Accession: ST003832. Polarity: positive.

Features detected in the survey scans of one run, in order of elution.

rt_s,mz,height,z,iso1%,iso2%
506,193.133,5.9e4,-,-,-
506,330.129,5.6e4,-,-,-
508,325.031,2.7e5,-,-,-
508,224.076,1.2e5,-,-,-
508,346.124,9.8e4,-,-,-
508,324.034,7.7e4,-,-,-
508,514.138,7.3e4,-,-,-
509,376.065,2.1e5,-,-,-
509,230.006,1.9e5,-,-,-
509,318.026,1.8e5,-,-,-
509,291.082,1.3e5,-,-,-
509,313.175,7.6e4,-,-,-
509,320.097,7.6e4,-,-,-
509,324.092,6.1e4,-,-,-
511,319.063,2.6e5,-,-,-
511,276.195,2.4e5,-,-,-
511,322.106,2.2e5,-,-,-
511,401.213,2.1e5,-,-,-
511,166.090,2.1e5,-,-,-
511,301.052,1.9e5,-,-,-
511,327.079,1.6e5,-,-,-
511,291.068,1.5e5,-,-,-
511,250.051,1.4e5,-,-,-
511,341.063,1.2e5,-,-,-
511,79.228,1.2e5,-,-,-
511,358.033,1.1e5,-,-,-
511,147.076,1.0e5,-,-,-
511,228.123,9.7e4,-,-,-
511,420.074,9.1e4,-,-,-
511,174.076,8.5e4,-,-,-
511,217.070,7.8e4,-,-,-
511,100.039,7.0e4,-,-,-
512,277.128,4.7e5,-,-,-
512,342.059,3.3e5,-,-,-
512,320.078,2.9e5,-,-,-
512,295.113,1.5e5,-,-,-
512,359.038,1.5e5,-,-,-
512,212.013,1.2e5,-,-,-
512,130.061,1.2e5,-,-,-
512,341.011,1.1e5,-,-,-
512,251.066,1.1e5,-,-,-
512,306.081,1.1e5,-,-,-
512,273.070,1.0e5,-,-,-
512,710.068,1.0e5,-,-,-
512,160.097,9.9e4,-,-,-
512,85.028,9.2e4,-,-,-
512,353.099,8.9e4,-,-,-
512,342.083,8.7e4,-,-,-
512,358.054,8.6e4,-,-,-
512,239.066,8.0e4,-,-,-
512,277.199,7.9e4,-,-,-
512,131.045,6.5e4,-,-,-
512,167.034,6.1e4,-,-,-
514,128.034,4.4e5,-,-,-
514,215.066,4.0e5,-,-,-
514,261.060,4.0e5,-,-,-
514,278.086,3.6e5,-,-,-
514,158.045,3.1e5,-,-,-
514,180.050,3.1e5,-,-,-
514,307.081,2.9e5,-,-,-
514,231.097,2.9e5,-,-,-
514,248.016,2.5e5,-,-,-
514,268.102,2.4e5,-,-,-
514,265.103,2.3e5,-,-,-
514,202.035,2.3e5,-,-,-
514,213.094,2.2e5,-,-,-
514,175.024,2.1e5,-,-,-
514,140.034,2.0e5,-,-,-
514,225.090,2.0e5,-,-,-
514,159.040,2.0e5,-,-,-
514,284.294,1.9e5,-,-,-
514,258.044,1.8e5,-,-,-
514,407.081,1.7e5,-,-,-
514,658.065,1.7e5,-,-,-
514,293.084,1.6e5,-,-,-
514,312.037,1.6e5,-,-,-
514,164.055,1.5e5,-,-,-
514,347.058,1.5e5,-,-,-
514,605.060,1.3e5,-,-,-
514,250.988,1.2e5,-,-,-
514,213.048,1.2e5,-,-,-
514,262.999,1.0e5,-,-,-
514,200.055,8.8e4,-,-,-
514,347.039,8.8e4,-,-,-
514,364.068,8.0e4,-,-,-
514,201.039,7.9e4,-,-,-
514,126.019,7.8e4,-,-,-
514,380.081,7.5e4,-,-,-
514,172.024,7.5e4,-,-,-
514,381.094,7.1e4,-,-,-
515,129.018,4.7e5,-,-,-
515,274.091,4.1e5,-,-,-
515,285.046,4.1e5,-,-,-
515,410.109,3.7e5,-,-,-
515,290.055,2.9e5,-,-,-
515,256.263,2.8e5,1,22,-
515,157.013,2.5e5,-,-,-
515,283.049,2.4e5,-,-,-
515,115.039,2.0e5,-,-,-
515,329.118,1.9e5,-,-,-
515,189.051,1.8e5,-,-,-
515,314.084,1.8e5,-,-,-
515,181.037,1.8e5,-,-,-
515,84.044,1.7e5,-,-,-
515,189.985,1.6e5,-,-,-
515,613.152,1.6e5,-,-,-
515,366.116,1.5e5,-,-,-
515,79.450,1.4e5,-,-,-
515,266.087,1.4e5,-,-,-
515,342.102,1.3e5,-,-,-
515,307.066,1.3e5,-,-,-
515,415.119,1.2e5,-,-,-
515,399.129,1.2e5,-,-,-
515,219.061,1.2e5,-,-,-
515,342.119,1.1e5,-,-,-
515,144.066,1.1e5,-,-,-
515,334.129,1.1e5,-,-,-
515,331.076,1.1e5,-,-,-
515,398.092,1.0e5,-,-,-
515,289.040,9.6e4,-,-,-
515,251.095,9.4e4,-,-,-
515,317.181,9.1e4,-,-,-
515,265.080,7.7e4,-,-,-
515,229.082,7.3e4,-,-,-
517,707.074,4.3e5,-,-,-
517,393.049,3.6e5,-,-,-
517,391.052,3.2e5,-,-,-
517,442.059,3.1e5,-,-,-
517,287.043,2.9e5,-,-,-
517,382.133,2.8e5,1,21,-
517,495.062,2.6e5,-,-,-
517,503.050,2.5e5,-,-,-
517,111.008,2.4e5,-,-,-
517,721.054,2.3e5,-,-,-
517,395.046,2.2e5,-,-,-
517,450.047,2.0e5,-,-,-
517,162.076,1.9e5,-,-,-
517,607.058,1.8e5,-,-,-
517,79.229,1.8e5,-,-,-
517,79.007,1.7e5,-,-,-
517,344.041,1.6e5,-,-,-
517,161.092,1.6e5,-,-,-
517,387.144,1.5e5,-,-,-
517,662.060,1.5e5,-,-,-
517,389.055,1.5e5,-,-,-
517,218.113,1.5e5,-,-,-
517,405.135,1.5e5,-,-,-
517,224.128,1.4e5,-,-,-
517,552.060,1.4e5,-,-,-
517,264.088,1.3e5,-,-,-
517,124.079,1.3e5,-,-,-
517,127.080,1.2e5,-,-,-
517,218.066,1.1e5,-,-,-
517,328.113,1.0e5,-,-,-
517,656.068,9.4e4,-,-,-
517,409.113,9.0e4,-,-,-
517,422.109,8.0e4,-,-,-
517,723.050,7.8e4,-,-,-
517,178.159,7.5e4,-,-,-
517,106.062,6.9e4,-,-,-
517,78.785,6.0e4,-,-,-
518,248.040,4.7e5,-,-,-
518,265.111,4.1e5,-,-,-
518,194.085,3.6e5,-,-,-
518,189.196,3.3e5,-,-,-
518,212.087,3.0e5,-,-,-
518,117.113,2.8e5,-,-,-
518,327.102,2.7e5,-,-,-
518,332.146,2.7e5,-,-,-
518,228.090,2.6e5,-,-,-
518,375.198,2.5e5,-,-,-
518,660.061,2.2e5,-,-,-
518,316.118,2.2e5,-,-,-
518,310.123,2.2e5,-,-,-
518,305.097,2.1e5,-,-,-
518,153.090,2.0e5,-,-,-
518,129.102,2.0e5,-,-,-
518,276.088,1.9e5,-,-,-
518,554.054,1.8e5,-,-,-
518,113.034,1.6e5,-,-,-
518,167.092,1.4e5,-,-,-
518,121.063,1.3e5,-,-,-
518,410.073,1.3e5,-,-,-
518,93.021,1.3e5,-,-,-
518,367.094,1.2e5,-,-,-
518,315.134,1.1e5,-,-,-
518,128.143,9.7e4,-,-,-
518,159.186,9.4e4,-,-,-
518,112.087,8.6e4,-,-,-
518,155.087,7.7e4,-,-,-
518,128.071,6.7e4,-,-,-
520,310.113,3.2e5,-,-,-
520,157.074,2.4e5,-,-,-
520,349.117,1.8e5,-,-,-
520,290.123,1.8e5,-,-,-
520,292.102,1.7e5,-,-,-
520,323.108,1.2e5,-,-,-
520,249.119,1.1e5,-,-,-
520,247.973,1.1e5,-,-,-
520,82.052,9.2e4,-,-,-
